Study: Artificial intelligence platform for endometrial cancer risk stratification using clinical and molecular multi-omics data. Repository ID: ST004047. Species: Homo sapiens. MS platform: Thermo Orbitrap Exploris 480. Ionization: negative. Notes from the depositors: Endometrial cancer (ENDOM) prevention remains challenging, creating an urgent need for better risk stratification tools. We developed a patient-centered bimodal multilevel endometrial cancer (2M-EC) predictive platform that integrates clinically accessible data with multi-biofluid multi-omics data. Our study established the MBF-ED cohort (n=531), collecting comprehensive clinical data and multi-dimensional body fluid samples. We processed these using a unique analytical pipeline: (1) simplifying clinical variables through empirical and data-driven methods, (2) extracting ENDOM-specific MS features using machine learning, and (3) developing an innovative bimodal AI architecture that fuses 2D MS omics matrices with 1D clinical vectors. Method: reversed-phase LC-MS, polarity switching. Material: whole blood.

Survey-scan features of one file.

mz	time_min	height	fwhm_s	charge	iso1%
522.039	1.00	8.2e5	13	-	-
230.047	1.00	6.2e5	13	-	-
353.999	1.00	6.2e5	9	-	-
143.083	1.02	6.2e6	11	-	-
123.545	1.02	5.4e6	7	-	-
73.030	1.02	5.1e6	7	-	-
101.048	1.02	3.4e6	11	-	-
768.995	1.02	3.2e6	22	-	-
156.023	1.02	2.6e6	5	-	-
440.036	1.02	1.7e6	16	1	23
202.096	1.02	1.7e6	11	-	-
173.093	1.02	9.7e5	15	-	-
584.004	1.02	9.6e5	4	-	-
158.046	1.02	9.5e5	13	-	-
295.004	1.02	7.2e5	9	-	-
162.893	1.02	6.0e5	4	-	-
227.065	1.02	5.5e5	8	-	-
537.009	1.03	4.1e6	15	-	-
597.019	1.03	1.2e6	10	-	-
366.985	1.03	1.2e6	15	-	-
291.049	1.03	7.6e5	6	-	-
533.042	1.03	6.3e5	15	-	-
571.001	1.03	5.5e5	10	-	-
555.025	1.04	1.1e6	15	-	-
156.029	1.04	1.1e6	7	-	-
354.021	1.04	1.1e6	13	-	-
829.009	1.04	7.3e5	13	-	-
612.992	1.04	6.8e5	11	-	-
521.035	1.05	4.6e6	16	-	-
417.037	1.05	4.1e6	14	1	15
603.038	1.05	1.8e6	16	1	28
515.016	1.05	1.7e6	12	-	-
470.980	1.05	1.5e6	24	-	-
685.041	1.05	1.4e6	13	1	25
282.948	1.05	9.5e5	13	-	-
357.530	1.05	8.6e5	8	-	-
282.975	1.05	7.1e5	22	-	-
365.518	1.05	6.0e5	5	-	-
455.007	1.06	6.5e6	19	-	-
387.026	1.06	5.8e6	19	1	12
